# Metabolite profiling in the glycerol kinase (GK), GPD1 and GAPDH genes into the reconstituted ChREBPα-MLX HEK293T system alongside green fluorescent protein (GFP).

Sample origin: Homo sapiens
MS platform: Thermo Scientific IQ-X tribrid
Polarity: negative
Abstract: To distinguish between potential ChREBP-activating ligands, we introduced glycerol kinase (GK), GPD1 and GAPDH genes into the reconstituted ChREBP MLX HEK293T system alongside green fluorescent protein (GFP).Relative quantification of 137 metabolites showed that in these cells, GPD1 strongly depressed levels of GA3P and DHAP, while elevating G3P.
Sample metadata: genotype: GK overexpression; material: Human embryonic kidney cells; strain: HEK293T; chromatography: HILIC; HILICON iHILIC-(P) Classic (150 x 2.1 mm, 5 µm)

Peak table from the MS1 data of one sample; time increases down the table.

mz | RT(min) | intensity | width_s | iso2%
134.047 | 1.48 | 2.1e5 | 6 | -
229.181 | 1.48 | 2.0e5 | 6 | -
255.160 | 1.48 | 1.9e5 | 5 | -
160.949 | 1.48 | 1.8e5 | 5 | -
299.186 | 1.48 | 1.7e5 | 6 | -
257.939 | 1.48 | 1.6e5 | 5 | -
191.071 | 1.48 | 1.6e5 | 5 | -
285.134 | 1.48 | 1.6e5 | 16 | -
283.155 | 1.48 | 1.6e5 | 6 | -
243.160 | 1.48 | 1.5e5 | 5 | -
299.150 | 1.48 | 1.5e5 | 24 | -
135.945 | 1.48 | 1.5e5 | 88 | -
122.967 | 1.48 | 1.4e5 | 5 | -
269.176 | 1.48 | 1.4e5 | 5 | -
313.165 | 1.48 | 1.4e5 | 6 | -
283.119 | 1.48 | 1.3e5 | 19 | -
136.892 | 1.48 | 1.3e5 | 13 | -
281.139 | 1.48 | 1.3e5 | 5 | -
115.004 | 1.48 | 1.3e5 | 5 | -
269.139 | 1.48 | 1.3e5 | 12 | -
315.145 | 1.48 | 1.2e5 | 25 | -
182.931 | 1.48 | 1.2e5 | 5 | -
297.134 | 1.48 | 1.2e5 | 18 | -
165.055 | 1.48 | 1.2e5 | 5 | -
313.129 | 1.48 | 1.1e5 | 18 | -
72.970 | 1.48 | 1.1e5 | 5 | -
197.154 | 1.48 | 1.1e5 | 5 | -
297.170 | 1.48 | 1.0e5 | 5 | -
283.264 | 1.48 | 1.0e5 | 5 | -
165.019 | 1.48 | 1.0e5 | 45 | -
267.124 | 1.48 | 9.5e4 | 12 | -
75.009 | 1.48 | 9.4e4 | 5 | -
247.082 | 1.48 | 9.3e4 | 5 | -
271.155 | 1.48 | 9.2e4 | 16 | -
223.097 | 1.48 | 9.1e4 | 10 | -
227.201 | 1.48 | 8.8e4 | 5 | -
311.150 | 1.48 | 8.5e4 | 6 | -
327.145 | 1.48 | 8.3e4 | 13 | -
225.149 | 1.48 | 8.2e4 | 5 | -
341.160 | 1.48 | 7.1e4 | 13 | -
118.958 | 1.48 | 7.1e4 | 5 | -
325.165 | 1.48 | 6.7e4 | 5 | -
295.155 | 1.48 | 6.4e4 | 6 | -
257.176 | 1.48 | 6.3e4 | 8 | -
325.129 | 1.48 | 5.9e4 | 6 | -
144.975 | 1.48 | 5.8e4 | 5 | -
137.940 | 1.48 | 5.7e4 | 88 | -
327.218 | 1.48 | 5.6e4 | 5 | -
117.929 | 1.48 | 5.6e4 | 5 | -
341.196 | 1.48 | 5.4e4 | 5 | -
267.087 | 1.48 | 5.4e4 | 12 | -
281.103 | 1.48 | 5.3e4 | 13 | -
267.160 | 1.48 | 5.1e4 | 6 | -
327.181 | 1.48 | 5.0e4 | 24 | -
311.113 | 1.48 | 4.8e4 | 13 | -
295.118 | 1.48 | 4.5e4 | 12 | -
309.134 | 1.48 | 4.5e4 | 6 | -
343.176 | 1.48 | 4.5e4 | 13 | -
166.957 | 1.48 | 4.4e4 | 5 | -
279.124 | 1.48 | 4.3e4 | 5 | -
323.150 | 1.48 | 4.1e4 | 5 | -
122.025 | 1.48 | 4.1e4 | 5 | -
339.181 | 1.48 | 4.0e4 | 6 | -
265.108 | 1.48 | 3.9e4 | 6 | -
118.992 | 1.48 | 3.7e4 | 24 | -
293.176 | 1.48 | 3.6e4 | 5 | -
138.020 | 1.48 | 3.4e4 | 9 | -
339.145 | 1.48 | 3.4e4 | 18 | -
71.014 | 1.48 | 3.4e4 | 9 | -
371.207 | 1.48 | 3.2e4 | 24 | -
217.144 | 1.48 | 3.1e4 | 13 | -
162.982 | 1.48 | 3.1e4 | 45 | -
223.134 | 1.48 | 3.0e4 | 16 | -
369.192 | 1.48 | 2.9e4 | 6 | -
385.187 | 1.48 | 2.9e4 | 6 | -
353.160 | 1.48 | 2.8e4 | 6 | -
329.233 | 1.48 | 2.7e4 | 8 | -
116.035 | 1.48 | 2.2e4 | 6 | -
193.050 | 1.48 | 2.1e4 | 13 | -
227.129 | 1.50 | 1.9e5 | 12 | -
199.134 | 1.50 | 1.8e5 | 8 | -
178.027 | 1.50 | 1.3e5 | 8 | -
498.289 | 1.50 | 1.3e5 | 6 | -
211.134 | 1.50 | 1.3e5 | 6 | -
329.190 | 1.50 | 1.2e5 | 6 | -
183.139 | 1.50 | 9.6e4 | 6 | -
287.150 | 1.50 | 7.4e4 | 25 | -
271.191 | 1.50 | 7.0e4 | 6 | -
285.171 | 1.50 | 4.4e4 | 25 | -
371.171 | 1.50 | 3.0e4 | 24 | -
195.139 | 1.50 | 2.1e4 | 8 | -
387.202 | 1.50 | 1.8e4 | 13 | -
163.076 | 1.53 | 1.4e5 | 13 | -
239.129 | 1.53 | 1.4e5 | 9 | -
167.108 | 1.53 | 1.0e5 | 13 | -
211.061 | 1.53 | 8.7e4 | 12 | -
169.123 | 1.53 | 7.7e4 | 10 | -
154.063 | 1.53 | 5.0e4 | 7 | -
343.212 | 1.53 | 3.3e4 | 15 | -
169.014 | 1.55 | 1.8e5 | 6 | -
287.223 | 1.55 | 7.2e4 | 7 | -
125.024 | 1.55 | 6.2e4 | 6 | -
788.523 | 1.55 | 6.0e4 | 6 | -
395.256 | 1.55 | 6.0e4 | 7 | -
277.165 | 1.55 | 4.6e4 | 6 | -
239.059 | 1.55 | 4.3e4 | 9 | -
149.107 | 1.55 | 4.1e4 | 6 | -
195.066 | 1.55 | 3.9e4 | 16 | -
249.134 | 1.55 | 3.3e4 | 12 | -
277.129 | 1.55 | 3.3e4 | 19 | -
225.090 | 1.55 | 3.0e4 | 7 | -
251.092 | 1.55 | 2.6e4 | 18 | -
182.046 | 1.58 | 2.0e5 | 7 | -
764.523 | 1.58 | 1.6e5 | 6 | -
748.527 | 1.58 | 1.3e5 | 7 | 28
722.512 | 1.58 | 1.2e5 | 6 | -
746.512 | 1.58 | 1.1e5 | 6 | -
197.045 | 1.58 | 1.1e5 | 6 | -
218.049 | 1.58 | 9.9e4 | 7 | -
738.507 | 1.58 | 7.8e4 | 6 | -
178.087 | 1.58 | 7.1e4 | 6 | -
766.537 | 1.58 | 7.0e4 | 6 | -
762.507 | 1.58 | 6.8e4 | 6 | -
174.059 | 1.58 | 6.1e4 | 9 | -
168.996 | 1.58 | 5.4e4 | 7 | -
299.223 | 1.58 | 4.8e4 | 9 | -
581.240 | 1.58 | 2.0e4 | 6 | -
175.097 | 1.60 | 2.0e5 | 9 | -
255.087 | 1.60 | 1.8e5 | 22 | -
714.507 | 1.60 | 1.7e5 | 6 | -
167.071 | 1.60 | 1.6e5 | 22 | -
205.108 | 1.60 | 1.5e5 | 6 | -
201.149 | 1.60 | 1.4e5 | 7 | -
225.113 | 1.60 | 1.4e5 | 21 | -
269.103 | 1.60 | 1.3e5 | 16 | -
742.538 | 1.60 | 1.2e5 | 7 | -
229.072 | 1.60 | 1.2e5 | 12 | -
301.129 | 1.60 | 1.1e5 | 18 | -
142.087 | 1.60 | 9.7e4 | 7 | -
186.077 | 1.60 | 9.6e4 | 6 | -
299.113 | 1.60 | 9.2e4 | 16 | -
583.256 | 1.60 | 8.0e4 | 6 | -
181.123 | 1.60 | 6.1e4 | 7 | -
243.171 | 1.60 | 5.7e4 | 6 | -
285.098 | 1.60 | 5.7e4 | 24 | -
197.118 | 1.60 | 5.6e4 | 10 | -
212.075 | 1.60 | 4.9e4 | 7 | -
281.248 | 1.60 | 4.8e4 | 9 | -
91.022 | 1.60 | 4.5e4 | 13 | -
237.077 | 1.60 | 4.0e4 | 16 | -
347.171 | 1.60 | 3.7e4 | 10 | -
209.082 | 1.60 | 3.6e4 | 22 | -
99.081 | 1.60 | 3.3e4 | 7 | -
239.140 | 1.60 | 3.2e4 | 74 | -
165.041 | 1.60 | 2.9e4 | 6 | -
305.124 | 1.60 | 2.7e4 | 36 | -
315.108 | 1.60 | 2.3e4 | 24 | -
570.280 | 1.60 | 2.1e4 | 7 | -
345.192 | 1.60 | 2.0e4 | 9 | -
257.139 | 1.63 | 2.0e5 | 16 | -
239.092 | 1.63 | 1.9e5 | 15 | -
243.087 | 1.63 | 1.7e5 | 28 | -
155.108 | 1.63 | 1.4e5 | 10 | -
275.113 | 1.63 | 1.4e5 | 19 | -
137.024 | 1.63 | 1.4e5 | 6 | -
261.134 | 1.63 | 1.3e5 | 16 | -
233.103 | 1.63 | 1.3e5 | 24 | -
621.303 | 1.63 | 1.3e5 | 6 | -
297.171 | 1.63 | 1.3e5 | 6 | -
287.113 | 1.63 | 1.2e5 | 22 | -
241.072 | 1.63 | 1.1e5 | 9 | -
496.268 | 1.63 | 1.0e5 | 6 | -
219.087 | 1.63 | 8.5e4 | 6 | -
359.171 | 1.63 | 8.2e4 | 7 | -
303.145 | 1.63 | 7.9e4 | 15 | -
137.097 | 1.63 | 7.3e4 | 22 | -
181.087 | 1.63 | 6.9e4 | 18 | -
261.098 | 1.63 | 6.8e4 | 15 | -
595.289 | 1.63 | 6.4e4 | 6 | -
203.056 | 1.63 | 6.0e4 | 10 | -
317.160 | 1.63 | 5.6e4 | 24 | -
205.160 | 1.63 | 5.4e4 | 10 | -
331.176 | 1.63 | 5.4e4 | 22 | -
154.087 | 1.63 | 4.7e4 | 10 | -
297.098 | 1.63 | 4.6e4 | 18 | -
155.035 | 1.63 | 4.6e4 | 10 | -
135.895 | 1.63 | 4.3e4 | 7 | -
345.155 | 1.63 | 4.3e4 | 18 | -
114.902 | 1.63 | 4.2e4 | 71 | -
165.092 | 1.63 | 3.8e4 | 21 | -
271.082 | 1.63 | 3.5e4 | 24 | -
235.170 | 1.63 | 3.5e4 | 9 | -
273.170 | 1.63 | 3.3e4 | 22 | -
329.124 | 1.63 | 3.3e4 | 19 | -
227.056 | 1.63 | 3.1e4 | 15 | -
238.108 | 1.63 | 3.1e4 | 37 | -
300.192 | 1.63 | 2.7e4 | 12 | -
184.106 | 1.63 | 2.7e4 | 7 | -
373.187 | 1.63 | 2.7e4 | 30 | -
355.140 | 1.63 | 2.4e4 | 12 | -
179.071 | 1.63 | 1.7e4 | 31 | -
319.140 | 1.63 | 1.7e4 | 10 | -
183.066 | 1.65 | 1.6e5 | 18 | -
219.124 | 1.65 | 1.1e5 | 7 | -
285.207 | 1.65 | 9.9e4 | 9 | -
142.100 | 1.65 | 6.1e4 | 10 | -
663.291 | 1.68 | 2.0e5 | 9 | -
171.012 | 1.68 | 1.8e5 | 6 | -
153.092 | 1.68 | 1.7e5 | 10 | -
197.082 | 1.68 | 1.5e5 | 21 | -
123.045 | 1.68 | 1.2e5 | 16 | -
204.033 | 1.68 | 9.5e4 | 7 | -
302.107 | 1.68 | 8.9e4 | 9 | -
448.307 | 1.68 | 8.3e4 | 6 | -
569.273 | 1.68 | 6.6e4 | 6 | -
160.044 | 1.68 | 6.4e4 | 7 | -
229.156 | 1.68 | 6.1e4 | 6 | -
203.129 | 1.68 | 5.8e4 | 15 | -
139.007 | 1.68 | 4.0e4 | 7 | -
343.140 | 1.68 | 3.8e4 | 13 | -
299.161 | 1.68 | 2.2e4 | 10 | -
154.051 | 1.68 | 2.0e4 | 6 | -
177.056 | 1.68 | 1.4e4 | 7 | -
225.077 | 1.70 | 8.2e4 | 18 | -
844.569 | 1.70 | 7.6e4 | 6 | -
259.082 | 1.70 | 7.6e4 | 18 | -
149.061 | 1.70 | 6.8e4 | 12 | -
167.035 | 1.70 | 6.2e4 | 7 | -
235.119 | 1.70 | 6.1e4 | 7 | -
804.575 | 1.70 | 5.8e4 | 7 | -
164.035 | 1.70 | 5.5e4 | 6 | -
699.496 | 1.70 | 4.9e4 | 6 | -
868.570 | 1.70 | 4.6e4 | 6 | -
330.203 | 1.70 | 4.3e4 | 7 | -
286.177 | 1.70 | 4.2e4 | 7 | -
170.082 | 1.70 | 3.9e4 | 7 | -
233.139 | 1.70 | 3.4e4 | 6 | -
301.202 | 1.70 | 2.9e4 | 21 | -
245.067 | 1.70 | 2.9e4 | 15 | -
758.569 | 1.70 | 2.7e4 | 6 | -
330.135 | 1.70 | 2.6e4 | 6 | -
832.570 | 1.70 | 2.3e4 | 6 | -
135.092 | 1.70 | 2.3e4 | 9 | -
799.560 | 1.70 | 2.1e4 | 6 | -
181.051 | 1.70 | 1.4e4 | 19 | -
238.128 | 1.70 | 1.3e4 | 15 | -
790.523 | 1.73 | 1.1e5 | 7 | -
125.097 | 1.73 | 9.9e4 | 10 | -
206.049 | 1.73 | 7.8e4 | 7 | -
778.559 | 1.73 | 7.1e4 | 7 | -
103.004 | 1.73 | 6.7e4 | 7 | -
671.465 | 1.73 | 6.1e4 | 7 | -
191.092 | 1.73 | 4.5e4 | 12 | -
806.554 | 1.73 | 4.5e4 | 7 | -
179.038 | 1.73 | 4.4e4 | 6 | -
776.544 | 1.73 | 4.2e4 | 7 | -
806.590 | 1.73 | 4.1e4 | 9 | -
245.176 | 1.73 | 3.9e4 | 9 | -
801.575 | 1.73 | 3.7e4 | 6 | -
700.499 | 1.73 | 3.6e4 | 7 | -
267.053 | 1.73 | 3.5e4 | 12 | -
673.479 | 1.73 | 3.3e4 | 7 | -
730.538 | 1.73 | 3.2e4 | 6 | -
355.176 | 1.73 | 2.9e4 | 21 | -
697.481 | 1.73 | 2.7e4 | 6 | -
209.118 | 1.73 | 1.7e4 | 19 | -
205.108 | 1.75 | 2.0e5 | 7 | -
187.061 | 1.75 | 1.9e5 | 12 | -
764.507 | 1.75 | 1.9e5 | 7 | -
766.521 | 1.75 | 1.6e5 | 7 | -
217.072 | 1.75 | 1.5e5 | 18 | -
158.118 | 1.75 | 1.2e5 | 6 | -
174.023 | 1.75 | 1.2e5 | 9 | -
253.108 | 1.75 | 8.0e4 | 10 | -
130.087 | 1.75 | 7.3e4 | 12 | -
123.081 | 1.75 | 7.1e4 | 12 | -
141.056 | 1.75 | 6.4e4 | 13 | -
147.045 | 1.75 | 6.1e4 | 4 | -
224.090 | 1.75 | 5.9e4 | 7 | -
206.082 | 1.75 | 5.4e4 | 15 | -
635.260 | 1.75 | 4.7e4 | 9 | -
645.449 | 1.75 | 4.3e4 | 6 | -
773.544 | 1.75 | 4.0e4 | 7 | -
357.192 | 1.75 | 3.0e4 | 25 | -
417.213 | 1.75 | 2.0e4 | 7 | -
316.122 | 1.75 | 1.6e4 | 7 | -
291.145 | 1.78 | 1.2e5 | 9 | -
738.491 | 1.78 | 1.1e5 | 7 | -
317.126 | 1.78 | 7.1e4 | 12 | -
153.056 | 1.78 | 5.4e4 | 21 | -
314.171 | 1.78 | 5.0e4 | 6 | -
287.186 | 1.78 | 2.6e4 | 22 | -
172.098 | 1.80 | 1.3e5 | 7 | -
185.045 | 1.80 | 1.3e5 | 10 | -
141.092 | 1.80 | 9.2e4 | 18 | -
249.124 | 1.80 | 6.8e4 | 6 | -
195.102 | 1.80 | 6.3e4 | 18 | -
210.044 | 1.80 | 5.8e4 | 6 | -
257.120 | 1.80 | 4.8e4 | 10 | -
132.868 | 1.80 | 4.4e4 | 13 | -
95.050 | 1.80 | 3.6e4 | 21 | -
159.030 | 1.80 | 3.4e4 | 9 | -
237.113 | 1.80 | 2.5e4 | 24 | -
205.071 | 1.80 | 2.4e4 | 40 | -
512.272 | 1.80 | 2.3e4 | 7 | -
177.077 | 1.80 | 2.2e4 | 7 | -
197.097 | 1.80 | 1.4e4 | 10 | -
276.117 | 1.80 | 1.3e4 | 12 | -
156.075 | 1.80 | 1.3e4 | 7 | -
243.123 | 1.83 | 2.0e5 | 9 | -
161.082 | 1.83 | 1.2e5 | 9 | -
265.148 | 1.83 | 1.0e5 | 22 | -
114.936 | 1.83 | 9.9e4 | 16 | -
464.314 | 1.83 | 9.8e4 | 6 | -
123.902 | 1.83 | 9.7e4 | 18 | -
237.124 | 1.83 | 9.1e4 | 84 | -
329.160 | 1.83 | 8.4e4 | 9 | -
391.004 | 1.83 | 7.8e4 | 6 | -
375.030 | 1.83 | 7.4e4 | 4 | -
315.181 | 1.83 | 6.2e4 | 19 | -
130.931 | 1.83 | 5.8e4 | 15 | -
161.045 | 1.83 | 5.7e4 | 10 | -
129.019 | 1.83 | 5.0e4 | 9 | -
137.061 | 1.83 | 4.9e4 | 16 | -
116.934 | 1.83 | 4.2e4 | 19 | -
151.076 | 1.83 | 4.1e4 | 28 | -
125.900 | 1.83 | 3.9e4 | 16 | -
207.030 | 1.83 | 3.6e4 | 6 | -
330.174 | 1.83 | 3.0e4 | 6 | -
103.040 | 1.83 | 2.7e4 | 18 | -
140.072 | 1.83 | 2.7e4 | 25 | -
184.098 | 1.83 | 2.7e4 | 12 | -
138.020 | 1.83 | 2.6e4 | 7 | -
132.929 | 1.83 | 2.6e4 | 13 | -
235.082 | 1.83 | 2.6e4 | 6 | -
102.020 | 1.83 | 2.6e4 | 45 | -
317.197 | 1.83 | 2.3e4 | 7 | -
134.865 | 1.83 | 2.3e4 | 18 | -
121.066 | 1.83 | 2.2e4 | 30 | -
167.837 | 1.83 | 2.2e4 | 6 | -
387.202 | 1.83 | 2.1e4 | 6 | -
135.081 | 1.83 | 2.0e4 | 16 | -
83.014 | 1.83 | 1.9e4 | 16 | -
303.181 | 1.83 | 1.8e4 | 10 | -
81.034 | 1.83 | 1.8e4 | 10 | -
84.009 | 1.83 | 1.5e4 | 15 | -
124.040 | 1.83 | 1.5e4 | 55 | -
178.027 | 1.85 | 2.0e5 | 6 | -
259.155 | 1.85 | 1.8e5 | 9 | -
462.299 | 1.85 | 1.4e5 | 6 | -
763.559 | 1.85 | 1.3e5 | 7 | -
415.067 | 1.85 | 1.0e5 | 6 | -
524.278 | 1.85 | 5.7e4 | 6 | -
257.176 | 1.85 | 5.7e4 | 4 | -
301.165 | 1.85 | 4.8e4 | 18 | -
128.084 | 1.85 | 4.6e4 | 4 | -
270.812 | 1.85 | 3.5e4 | 90 | -
526.293 | 1.85 | 3.2e4 | 6 | -
616.470 | 1.85 | 3.0e4 | 6 | -
127.015 | 1.85 | 1.7e4 | 60 | -
141.019 | 1.85 | 1.7e4 | 6 | -
110.025 | 1.85 | 1.5e4 | 58 | -
293.160 | 1.85 | 1.3e4 | 7 | -
152.986 | 1.88 | 1.8e5 | 7 | -
500.278 | 1.88 | 1.6e5 | 7 | -
83.991 | 1.88 | 1.5e5 | 6 | -
250.072 | 1.88 | 9.8e4 | 9 | -
761.544 | 1.88 | 8.4e4 | 6 | -
219.123 | 1.88 | 8.3e4 | 7 | -
241.125 | 1.88 | 7.9e4 | 9 | -
137.028 | 1.88 | 6.7e4 | 6 | -
158.046 | 1.88 | 6.4e4 | 10 | -
150.056 | 1.88 | 5.7e4 | 6 | -
183.033 | 1.88 | 3.8e4 | 9 | -
207.066 | 1.88 | 2.6e4 | 7 | -
293.150 | 1.88 | 2.6e4 | 7 | -
112.077 | 1.88 | 1.9e4 | 7 | -
88.012 | 1.88 | 1.7e4 | 10 | -
113.061 | 1.90 | 2.0e5 | 16 | -
74.025 | 1.90 | 1.3e5 | 10 | -
275.104 | 1.90 | 1.1e5 | 7 | -
184.061 | 1.90 | 8.7e4 | 10 | -
103.004 | 1.90 | 7.8e4 | 7 | -
300.156 | 1.90 | 7.6e4 | 7 | -
114.020 | 1.90 | 4.8e4 | 10 | -
109.029 | 1.90 | 1.9e4 | 19 | -
234.044 | 1.92 | 1.3e5 | 9 | -
113.024 | 1.92 | 1.1e5 | 7 | -
200.056 | 1.92 | 9.5e4 | 7 | -
124.991 | 1.92 | 9.1e4 | 6 | -
149.028 | 1.92 | 7.1e4 | 6 | -
169.992 | 1.92 | 5.5e4 | 6 | -
476.278 | 1.92 | 4.0e4 | 6 | -
140.035 | 1.92 | 3.9e4 | 9 | -
285.115 | 1.92 | 3.1e4 | 6 | -
109.066 | 1.92 | 2.6e4 | 37 | -
107.050 | 1.92 | 2.5e4 | 10 | -
95.025 | 1.92 | 1.8e4 | 59 | -
88.004 | 1.92 | 1.3e4 | 50 | -
128.018 | 1.95 | 1.8e5 | 7 | -
